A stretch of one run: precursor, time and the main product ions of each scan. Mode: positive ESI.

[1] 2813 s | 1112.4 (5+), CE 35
BEGIN PEAKS
951.4  46.7
953.3  35.0
959.3  73.6
1045.8  38.8
1053.0  49.4
1053.8  46.3
1171.7  74.7
1196.6  90.6
1201.6  62.3
1202.6  39.4
1224.8  100.0
1225.6  62.3
1251.5  36.4
1253.6  54.5
1281.7  68.4
1343.5  52.3
1437.6  53.8
1438.7  57.6
END PEAKS

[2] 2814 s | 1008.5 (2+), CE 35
BEGIN PEAKS
758.5  23.6
780.3  14.0
836.8  90.0
845.5  20.4
932.5  52.2
933.7  15.3
942.5  12.1
951.3  100.0
971.5  40.5
972.6  14.1
991.0  23.5
992.0  14.9
1045.7  49.7
1046.7  18.0
1084.6  25.0
1201.8  51.9
1202.8  20.3
1314.8  18.8
END PEAKS

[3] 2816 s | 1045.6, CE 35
BEGIN PEAKS
521.2  9.2
590.5  5.1
698.4  6.0
741.5  8.3
749.3  4.0
758.5  13.5
827.5  4.1
845.5  8.5
931.4  4.1
983.6  6.5
997.6  9.6
1001.8  19.9
1009.5  12.6
1010.5  6.8
1015.6  30.2
1026.7  4.1
1027.7  100.0
1028.6  41.7
END PEAKS

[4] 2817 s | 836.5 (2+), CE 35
BEGIN PEAKS
601.5  40.5
627.5  65.3
714.8  32.6
740.6  65.6
741.5  22.3
758.5  51.3
809.6  20.1
817.9  25.9
818.8  35.4
827.7  26.0
896.6  18.9
914.6  23.0
932.5  93.1
933.6  32.4
1045.6  100.0
1046.7  37.3
1201.8  41.4
1202.9  22.5
END PEAKS

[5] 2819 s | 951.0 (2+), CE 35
BEGIN PEAKS
587.4  8.7
758.4  18.9
780.1  10.4
827.6  13.3
836.7  100.0
845.5  22.3
856.6  40.1
914.6  9.1
932.6  65.1
933.7  25.9
969.5  8.3
1045.6  63.5
1056.7  13.4
1125.5  8.4
1201.7  49.4
1202.7  9.4
1314.9  13.9
1428.0  9.6
END PEAKS

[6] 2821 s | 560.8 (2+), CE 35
BEGIN PEAKS
439.8  11.1
482.4  11.8
496.4  32.7
502.3  10.8
504.3  34.5
511.2  11.4
525.0  12.8
538.2  31.9
542.2  46.0
543.1  47.9
546.9  100.0
551.7  29.2
664.4  9.4
666.5  11.0
779.4  22.9
878.5  42.0
908.4  19.0
1007.5  33.7
END PEAKS

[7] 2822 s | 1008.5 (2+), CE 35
BEGIN PEAKS
758.5  26.2
780.3  17.1
836.8  100.0
845.5  27.9
932.6  61.4
933.6  17.9
951.1  67.0
951.8  55.8
971.5  44.2
972.6  16.1
991.2  15.9
991.9  20.5
1045.7  60.6
1046.7  21.1
1084.6  29.0
1201.8  54.6
1202.8  19.9
1314.8  20.1
END PEAKS

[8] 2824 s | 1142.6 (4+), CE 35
BEGIN PEAKS
758.4  22.7
836.8  35.2
839.3  22.0
932.6  46.2
951.3  36.1
959.0  46.0
998.7  24.6
1045.7  38.6
1201.7  78.4
1213.0  27.5
1251.4  26.1
1259.0  23.5
1332.4  29.0
1338.1  24.5
1429.1  31.6
1437.0  27.1
1437.7  100.0
1438.6  71.0
END PEAKS

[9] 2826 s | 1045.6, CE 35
BEGIN PEAKS
521.2  7.6
634.2  5.3
698.5  4.8
741.5  7.6
758.6  18.6
827.6  4.3
845.5  9.0
854.5  4.1
931.8  4.6
983.5  4.6
997.7  7.7
1001.5  30.1
1009.0  4.7
1009.7  10.2
1010.7  11.7
1015.6  33.2
1027.6  100.0
1028.7  41.3
END PEAKS

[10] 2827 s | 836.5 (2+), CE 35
BEGIN PEAKS
601.6  46.6
627.5  63.9
628.6  18.9
658.0  22.6
714.7  37.0
740.6  53.0
741.6  24.6
758.4  42.3
780.3  18.5
819.0  47.7
828.0  51.7
914.7  15.2
932.6  100.0
933.6  37.6
1045.6  94.8
1046.7  39.2
1201.7  38.5
1202.8  21.9
END PEAKS

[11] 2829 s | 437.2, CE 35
BEGIN PEAKS
156.1  7.9
221.2  15.4
249.1  61.9
251.2  8.2
264.1  5.7
267.1  57.1
290.1  6.5
323.6  6.2
324.3  18.8
343.0  4.2
352.3  10.6
381.1  4.2
391.1  6.5
392.2  7.9
409.2  100.0
418.3  6.8
419.1  85.0
420.1  7.5
END PEAKS

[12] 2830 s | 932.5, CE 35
BEGIN PEAKS
497.3  5.2
521.2  8.5
539.5  5.2
698.5  9.4
740.4  5.1
741.3  16.0
758.5  17.0
854.0  5.6
870.5  6.7
884.6  12.9
885.7  6.3
888.6  26.6
896.6  12.6
897.5  10.2
902.5  41.7
903.8  13.7
914.5  100.0
915.5  33.0
END PEAKS

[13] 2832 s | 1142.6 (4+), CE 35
BEGIN PEAKS
758.5  19.9
836.8  29.6
845.5  19.5
932.6  36.9
951.8  23.4
953.0  22.0
958.8  29.6
1045.7  37.9
1110.9  19.6
1201.4  26.4
1202.0  42.4
1213.4  27.2
1251.1  19.6
1258.8  23.6
1338.1  30.4
1429.0  32.6
1437.5  100.0
1438.5  69.6
END PEAKS

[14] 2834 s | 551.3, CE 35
BEGIN PEAKS
249.1  4.1
252.1  23.0
324.2  4.2
347.3  9.0
363.2  7.6
365.4  4.1
381.3  3.8
409.2  3.7
437.3  9.9
438.2  10.8
506.2  16.9
507.2  3.7
515.1  5.3
516.2  16.7
523.2  30.7
532.8  13.9
533.5  55.1
534.3  100.0
END PEAKS

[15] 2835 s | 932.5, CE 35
BEGIN PEAKS
503.2  5.9
698.5  7.9
741.5  15.9
758.5  23.0
827.5  7.9
884.5  17.0
885.7  5.9
888.5  34.6
890.5  6.1
896.4  10.4
897.5  11.9
898.6  7.3
902.5  44.4
903.6  5.9
913.7  16.2
914.5  100.0
915.4  44.8
916.2  5.9
END PEAKS

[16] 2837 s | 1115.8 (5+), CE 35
BEGIN PEAKS
836.8  33.8
932.5  31.2
951.4  27.8
959.3  22.8
964.3  26.7
1045.6  29.2
1056.1  31.6
1094.6  19.5
1099.3  54.4
1100.0  53.7
1103.2  100.0
1184.4  21.0
1200.2  28.8
1201.8  24.1
1229.0  44.9
1257.0  31.9
1343.3  20.8
1344.1  21.5
END PEAKS

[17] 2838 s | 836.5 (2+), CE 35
BEGIN PEAKS
601.4  21.3
627.5  61.4
628.4  20.7
658.2  36.0
714.5  30.9
715.2  25.4
740.6  63.5
741.6  22.2
758.4  43.1
818.5  22.2
819.4  35.4
827.7  39.2
932.6  100.0
933.6  37.8
1045.7  98.9
1046.7  46.6
1201.8  45.6
1202.8  20.5
END PEAKS

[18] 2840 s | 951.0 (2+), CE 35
BEGIN PEAKS
601.4  10.4
714.7  14.5
758.6  24.0
780.2  17.4
827.7  18.3
836.5  86.6
837.2  12.8
845.6  27.0
856.5  66.0
932.6  100.0
933.8  37.5
969.6  15.3
1045.6  76.1
1046.7  10.3
1056.6  18.0
1201.8  61.1
1315.0  16.7
1428.1  7.6
END PEAKS

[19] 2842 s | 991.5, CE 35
BEGIN PEAKS
551.3  10.3
664.5  11.6
763.5  9.7
777.5  10.1
779.4  10.3
805.4  13.0
860.6  16.3
862.5  11.0
878.0  38.9
878.6  73.5
892.5  18.7
946.5  22.5
956.6  18.5
962.8  12.8
963.6  70.4
972.7  27.3
973.6  91.7
974.5  100.0
END PEAKS

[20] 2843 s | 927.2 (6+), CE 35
BEGIN PEAKS
758.5  47.0
762.2  31.6
780.3  48.8
858.6  51.0
882.1  31.0
900.4  33.8
904.0  90.6
957.6  44.6
968.5  55.6
972.9  54.1
1110.9  54.9
1129.7  50.8
1138.6  44.5
1144.6  57.3
1158.0  36.9
1179.5  58.9
1197.0  42.7
1201.4  100.0
END PEAKS

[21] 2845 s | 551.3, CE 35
BEGIN PEAKS
249.1  4.1
252.2  21.3
324.1  3.5
347.2  7.1
363.2  6.2
365.2  3.5
381.1  3.8
409.3  3.4
437.2  11.6
438.1  12.4
466.2  3.3
506.3  13.6
515.2  4.5
516.3  12.7
523.3  29.2
532.7  10.1
533.3  42.0
534.3  100.0
END PEAKS

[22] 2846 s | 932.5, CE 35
BEGIN PEAKS
521.1  10.2
698.4  6.2
723.4  6.9
741.3  20.3
758.4  18.9
779.9  7.4
818.1  6.5
827.5  8.0
884.5  15.3
887.7  5.6
888.6  26.8
896.4  15.8
897.5  11.8
898.4  8.3
902.5  48.7
913.5  16.4
914.5  100.0
915.6  44.5
END PEAKS

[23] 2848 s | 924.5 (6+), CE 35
BEGIN PEAKS
714.8  30.9
758.6  37.6
780.3  93.9
854.3  37.9
896.7  29.1
900.3  26.1
906.9  25.0
964.3  48.5
968.5  50.1
992.6  24.1
1008.8  42.2
1106.8  23.7
1138.7  61.3
1153.4  37.3
1175.5  30.0
1192.5  25.5
1197.1  100.0
1290.9  30.2
END PEAKS

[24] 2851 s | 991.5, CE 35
BEGIN PEAKS
664.4  13.9
692.5  8.7
779.5  9.3
805.6  10.9
860.6  16.1
861.6  9.3
876.5  10.1
877.6  14.0
878.5  93.3
892.5  20.7
945.8  9.6
946.7  24.5
956.5  14.2
962.7  12.8
963.6  59.8
972.9  33.3
973.7  83.0
974.6  100.0
END PEAKS

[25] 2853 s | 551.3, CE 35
BEGIN PEAKS
249.1  4.3
252.1  23.6
324.3  4.2
347.2  8.8
363.1  6.8
365.3  3.9
381.1  5.7
419.3  3.9
437.2  11.7
438.2  12.6
506.3  14.8
507.2  4.2
516.3  15.3
522.6  4.8
523.3  26.7
532.6  9.9
533.4  51.3
534.3  100.0
END PEAKS

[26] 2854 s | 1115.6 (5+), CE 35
BEGIN PEAKS
836.7  35.4
932.6  36.2
951.2  23.5
958.9  41.5
964.5  24.0
1045.6  35.3
1056.2  26.6
1093.9  28.5
1099.0  57.6
1099.8  89.5
1102.7  25.3
1103.4  100.0
1200.3  38.1
1201.9  26.4
1224.9  34.9
1229.1  56.9
1343.6  43.4
1445.6  23.1
END PEAKS

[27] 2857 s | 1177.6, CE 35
BEGIN PEAKS
551.4  10.8
779.4  14.2
832.3  10.7
860.4  18.6
878.4  42.2
963.7  12.5
991.7  13.9
1046.5  17.4
1048.5  15.2
1064.7  51.5
1078.4  16.0
1102.6  19.9
1132.6  17.8
1133.7  10.9
1142.6  16.1
1149.6  52.2
1159.6  100.0
1160.6  82.8
END PEAKS

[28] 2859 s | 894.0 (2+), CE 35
BEGIN PEAKS
601.6  29.1
714.6  18.6
742.5  46.2
743.6  12.8
758.6  32.6
780.2  26.0
836.8  100.0
845.4  28.6
855.7  30.0
875.6  22.3
876.5  24.9
932.5  60.6
933.6  16.8
1045.6  62.5
1046.7  21.9
1201.7  37.8
1202.7  22.5
1314.8  13.0
END PEAKS

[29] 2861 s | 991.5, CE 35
BEGIN PEAKS
551.3  11.5
664.4  12.0
761.4  9.9
764.5  10.5
777.4  10.7
805.6  9.8
860.5  19.1
861.5  11.8
877.9  34.4
878.6  67.3
892.5  19.4
946.6  24.1
956.5  14.7
962.8  12.0
963.7  55.2
972.8  35.0
973.7  100.0
974.6  77.4
END PEAKS

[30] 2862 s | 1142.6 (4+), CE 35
BEGIN PEAKS
758.5  21.3
836.7  26.1
932.5  43.6
951.4  48.4
959.1  49.2
998.7  19.0
1045.7  48.1
1201.2  24.4
1201.8  44.9
1213.4  26.6
1251.3  34.3
1259.2  33.5
1332.1  20.2
1338.2  31.8
1428.5  22.6
1437.1  44.7
1437.9  100.0
1438.9  22.0
END PEAKS

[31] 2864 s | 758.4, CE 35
BEGIN PEAKS
359.1  10.7
434.3  6.9
479.5  7.0
480.3  13.3
497.3  9.6
566.4  10.3
567.2  10.6
680.5  8.6
696.3  13.7
698.4  19.2
706.3  6.9
714.3  41.3
722.3  16.2
723.3  14.7
728.5  7.2
740.0  43.2
740.7  100.0
741.6  76.5
END PEAKS

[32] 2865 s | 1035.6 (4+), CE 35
BEGIN PEAKS
836.8  45.5
932.5  32.4
952.8  26.3
953.5  28.4
958.9  100.0
959.6  25.4
1020.7  28.1
1022.5  27.7
1023.1  33.1
1116.1  39.8
1201.9  52.6
1248.8  32.4
1249.8  28.4
1265.8  28.8
1289.1  25.2
1332.1  26.3
1437.7  55.5
1438.5  28.3
END PEAKS

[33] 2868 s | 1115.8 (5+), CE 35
BEGIN PEAKS
836.7  34.4
845.4  31.1
932.5  40.1
958.3  27.0
959.3  25.5
1045.7  30.2
1099.3  68.3
1100.1  71.1
1103.4  100.0
1175.0  23.8
1200.4  30.8
1201.7  43.7
1224.7  27.6
1225.4  23.9
1228.9  67.9
1257.3  47.9
1285.8  26.8
1343.3  28.0
END PEAKS

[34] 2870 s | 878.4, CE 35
BEGIN PEAKS
551.3  11.0
650.3  7.7
664.4  11.4
666.4  6.8
692.5  9.4
761.3  16.9
763.5  9.0
764.7  10.7
765.4  53.2
779.4  16.0
832.7  6.9
833.5  15.6
842.6  7.3
843.5  17.1
850.4  71.6
859.9  20.1
860.7  100.0
861.5  85.6
END PEAKS

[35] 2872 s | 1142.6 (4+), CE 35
BEGIN PEAKS
836.8  28.8
932.5  38.8
951.1  27.2
953.5  22.9
958.6  22.9
959.3  23.7
1045.6  37.1
1130.0  21.7
1175.5  21.9
1201.7  63.0
1212.8  24.7
1213.5  22.0
1258.5  23.5
1289.1  29.5
1332.0  22.3
1429.2  26.0
1437.7  100.0
1438.6  44.7
END PEAKS

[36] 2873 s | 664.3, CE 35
BEGIN PEAKS
252.1  4.4
347.3  4.9
365.2  4.4
437.2  4.1
478.3  5.4
533.4  5.5
535.4  4.7
550.2  4.9
551.3  21.7
579.2  3.5
618.3  5.5
619.4  21.3
628.5  5.1
629.4  17.1
636.4  37.7
645.6  9.3
646.3  62.7
647.3  100.0
END PEAKS

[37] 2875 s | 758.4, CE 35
BEGIN PEAKS
252.1  8.1
359.2  12.7
480.3  14.5
497.2  7.4
566.4  11.0
567.4  10.1
584.5  9.3
601.2  8.6
680.4  12.0
681.5  7.7
696.3  11.5
698.4  17.1
714.4  36.2
722.3  17.1
723.5  18.0
739.7  21.8
740.5  100.0
741.5  91.9
END PEAKS

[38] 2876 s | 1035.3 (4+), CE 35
BEGIN PEAKS
836.8  30.9
932.5  39.8
951.3  37.9
953.3  66.8
959.3  100.0
1022.5  25.9
1023.1  25.5
1110.9  26.6
1116.3  34.9
1201.5  59.2
1202.5  43.4
1248.7  30.1
1249.7  25.4
1265.8  27.1
1332.5  28.1
1437.3  35.1
1438.1  47.5
1438.9  28.2
END PEAKS

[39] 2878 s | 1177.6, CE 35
BEGIN PEAKS
779.6  9.4
850.6  9.3
860.4  15.0
878.5  26.6
991.7  14.5
1063.9  10.6
1064.7  44.7
1078.0  10.2
1078.6  16.1
1102.7  18.8
1132.6  14.7
1133.4  13.4
1141.5  10.0
1142.6  12.8
1149.5  52.4
1158.9  16.2
1159.7  100.0
1160.7  68.8
END PEAKS

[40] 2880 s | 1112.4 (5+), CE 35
BEGIN PEAKS
932.6  23.9
959.3  49.8
1045.8  26.2
1053.5  41.2
1143.3  21.1
1171.8  40.9
1196.0  27.1
1196.8  44.3
1201.7  53.9
1224.4  25.4
1225.2  100.0
1251.2  22.0
1253.0  27.6
1253.7  25.7
1282.0  45.7
1335.1  21.3
1343.6  38.8
1438.1  44.5
END PEAKS

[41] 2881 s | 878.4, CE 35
BEGIN PEAKS
551.3  12.6
650.4  7.8
664.4  12.4
692.6  7.3
761.4  14.9
763.5  9.7
764.9  16.5
765.6  50.4
779.4  16.1
832.6  8.8
833.5  18.3
842.8  7.3
843.5  16.5
849.8  7.6
850.5  63.7
859.8  23.7
860.6  100.0
861.5  92.0
END PEAKS

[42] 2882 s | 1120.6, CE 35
BEGIN PEAKS
664.5  11.4
779.4  11.2
860.3  10.5
878.7  19.5
973.6  16.6
989.5  15.7
991.5  15.0
1006.9  14.9
1007.6  62.4
1021.7  15.0
1074.6  9.8
1075.6  16.7
1085.6  16.1
1092.0  9.8
1092.7  40.5
1101.9  10.5
1102.6  100.0
1103.6  98.5
END PEAKS

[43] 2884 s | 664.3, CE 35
BEGIN PEAKS
252.2  6.6
347.2  8.4
365.1  11.3
437.2  5.6
478.3  6.4
533.3  5.8
534.3  5.6
535.4  6.6
550.6  5.8
551.3  35.0
618.3  5.5
619.3  20.1
629.4  19.3
635.9  5.3
636.5  43.4
645.7  23.6
646.5  90.3
647.4  100.0
END PEAKS

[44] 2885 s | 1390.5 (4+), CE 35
BEGIN PEAKS
932.7  36.5
951.9  41.6
1045.7  45.5
1201.5  65.8
1202.5  44.3
1315.9  83.7
1343.7  73.2
1437.7  100.0
1480.6  95.3
1505.8  55.4
1523.8  55.3
1561.5  99.7
1588.7  32.2
1594.4  74.7
1595.1  38.4
1632.7  70.5
1670.7  39.5
1830.1  35.0
END PEAKS

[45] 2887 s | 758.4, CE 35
BEGIN PEAKS
359.1  9.1
480.2  11.7
566.3  12.7
584.3  7.4
601.4  9.9
663.4  8.3
680.4  9.4
696.3  10.3
698.4  24.2
706.5  7.8
710.5  8.1
714.5  31.0
722.0  8.9
722.7  12.9
723.5  9.0
739.8  31.9
740.5  85.3
741.5  100.0
END PEAKS

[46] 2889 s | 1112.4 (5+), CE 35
BEGIN PEAKS
932.5  27.1
953.1  24.3
959.2  76.4
1045.7  30.2
1053.4  63.6
1171.6  60.6
1196.0  35.4
1196.8  40.5
1201.9  51.1
1220.8  37.7
1224.6  42.8
1225.3  100.0
1253.5  67.3
1259.0  25.7
1282.0  43.3
1335.0  24.8
1343.6  42.4
1438.0  51.5
END PEAKS

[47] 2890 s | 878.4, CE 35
BEGIN PEAKS
551.3  10.9
650.4  7.3
651.4  5.7
664.3  11.0
666.3  6.3
692.4  9.0
761.4  13.1
763.5  8.6
765.3  57.9
779.4  13.4
832.6  6.9
833.5  14.1
843.5  15.6
849.8  7.4
850.5  58.9
859.8  16.9
860.5  71.4
861.4  100.0
END PEAKS

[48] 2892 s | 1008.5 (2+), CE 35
BEGIN PEAKS
758.4  26.5
827.8  12.7
836.5  59.5
837.2  27.1
845.5  24.9
932.5  60.2
942.4  18.3
951.3  100.0
971.5  47.1
990.9  24.4
991.7  17.3
1045.6  58.2
1046.7  13.0
1084.6  27.5
1171.7  11.8
1201.7  55.5
1202.7  13.4
1314.8  20.7
END PEAKS

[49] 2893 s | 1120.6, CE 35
BEGIN PEAKS
551.4  13.5
664.5  10.8
860.5  12.9
878.6  20.2
906.6  10.2
972.4  9.4
973.5  13.9
989.5  13.2
991.6  19.0
1007.1  28.9
1007.8  48.9
1021.5  15.5
1074.9  13.3
1075.6  16.3
1085.4  16.9
1092.5  57.2
1102.6  100.0
1103.6  87.0
END PEAKS

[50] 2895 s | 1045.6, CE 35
BEGIN PEAKS
408.1  4.9
521.2  10.5
634.6  4.6
741.5  6.9
758.4  18.7
827.5  5.2
828.6  5.7
845.4  5.7
983.5  8.0
997.7  9.1
1001.6  28.7
1009.7  7.5
1010.6  11.6
1015.6  30.8
1016.6  6.1
1026.9  12.1
1027.7  100.0
1028.6  41.7
END PEAKS

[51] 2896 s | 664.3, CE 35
BEGIN PEAKS
252.2  4.6
347.2  7.6
365.2  7.7
437.4  3.6
478.3  6.3
533.3  5.1
534.3  5.2
535.3  5.0
550.1  5.2
551.3  22.5
618.3  4.0
619.4  17.2
628.2  5.3
629.3  17.7
636.4  44.8
645.8  29.5
646.6  63.1
647.4  100.0
END PEAKS

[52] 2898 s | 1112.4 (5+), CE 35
BEGIN PEAKS
932.6  36.4
951.4  35.3
958.8  44.8
959.5  40.6
1053.3  92.0
1171.2  37.3
1172.0  48.1
1196.2  56.1
1197.1  35.2
1201.9  52.4
1220.9  47.9
1224.7  69.0
1225.5  100.0
1253.3  57.9
1281.8  56.8
1343.6  53.9
1437.6  54.3
1438.6  45.8
END PEAKS

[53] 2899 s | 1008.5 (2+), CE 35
BEGIN PEAKS
601.7  17.9
758.4  28.4
836.8  100.0
845.5  26.6
932.5  69.8
942.3  18.5
951.1  80.4
951.7  29.6
971.5  53.6
990.8  28.2
991.7  20.2
1045.6  66.7
1046.7  17.7
1084.6  33.2
1171.6  16.7
1201.7  63.6
1202.8  17.7
1314.9  23.8
END PEAKS

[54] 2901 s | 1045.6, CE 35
BEGIN PEAKS
521.3  6.3
698.5  5.6
741.6  7.6
758.6  15.1
827.5  6.1
828.5  4.6
845.5  4.5
983.7  4.2
997.6  7.1
998.6  3.6
1001.6  27.7
1003.6  3.8
1009.6  7.2
1010.7  8.3
1011.6  6.3
1015.6  31.6
1027.6  100.0
1028.7  35.3
END PEAKS

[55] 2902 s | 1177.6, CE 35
BEGIN PEAKS
664.5  11.9
779.6  13.2
850.6  15.2
860.5  21.9
878.5  29.1
935.6  14.5
991.6  14.1
1048.6  15.9
1064.0  13.4
1064.7  52.1
1078.7  30.4
1102.6  17.2
1132.8  10.8
1142.7  16.2
1149.6  58.3
1159.0  29.3
1159.7  87.5
1160.7  100.0
END PEAKS

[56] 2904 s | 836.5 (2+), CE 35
BEGIN PEAKS
601.6  33.2
627.4  65.3
658.1  30.2
714.7  35.9
722.0  13.9
740.6  51.6
741.5  16.4
758.6  43.2
818.2  37.4
819.1  22.7
827.5  28.2
914.5  16.6
932.5  97.8
933.7  21.8
1045.6  100.0
1046.7  40.0
1201.7  39.6
1202.8  18.0
END PEAKS

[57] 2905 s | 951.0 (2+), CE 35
BEGIN PEAKS
601.5  15.0
758.4  33.8
780.3  13.6
828.5  13.2
836.5  100.0
837.2  33.2
845.5  26.8
856.5  55.2
932.6  93.8
933.7  34.8
969.6  19.1
1045.7  78.1
1046.6  17.7
1056.7  12.3
1125.6  11.2
1201.8  65.7
1202.9  14.7
1314.7  17.7
END PEAKS

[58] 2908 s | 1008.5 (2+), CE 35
BEGIN PEAKS
758.4  22.5
780.3  14.0
836.6  53.7
837.3  38.0
845.6  27.4
932.5  55.3
933.5  17.7
942.5  14.9
951.4  100.0
971.6  37.8
972.6  16.9
991.4  23.9
1045.6  55.6
1046.7  18.2
1084.7  24.3
1201.8  49.5
1202.8  23.8
1314.8  20.8
END PEAKS

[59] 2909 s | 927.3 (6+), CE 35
BEGIN PEAKS
758.5  39.1
780.2  47.4
858.6  44.4
882.2  30.2
903.9  52.7
957.8  27.8
968.6  39.6
972.9  36.1
1001.0  41.4
1110.6  31.7
1129.7  35.9
1138.6  38.2
1144.3  32.2
1157.9  37.6
1179.7  38.2
1197.0  30.8
1201.4  100.0
1296.9  26.6
END PEAKS

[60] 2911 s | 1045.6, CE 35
BEGIN PEAKS
521.1  7.8
698.4  5.4
741.5  7.9
758.6  15.0
810.2  6.4
827.9  6.3
828.6  5.7
845.6  6.2
931.5  5.3
997.7  6.6
998.9  5.4
1001.7  39.8
1009.6  9.0
1010.7  10.6
1015.7  38.2
1026.6  9.4
1027.6  100.0
1028.6  50.0
END PEAKS

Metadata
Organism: Homo sapiens
Instrument: Thermo LTQ XL
Preparation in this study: Sweat pooled, frozen, lyophilized; SDS-PAGE in 2 gels (175 ug peptides or 2 ug protein), slices excised, in-gel digested, reversed-phase nanoLC-MS/MS (Easy-Spray PepMap) on LTQ XL.
Study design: In-gel proteomic characterization of pooled exercise-induced sweat to deepen coverage of the sweat protein content. Pooled sweat was separated on two SDS-PAGE gels with different loading (peptide-based vs protein-based), and gel slices were analysed.
Sample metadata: material: sweat; method: gel loaded with 175ug_Peptide; fraction: gel slice 13; treatment: exercise on treadmill
Title: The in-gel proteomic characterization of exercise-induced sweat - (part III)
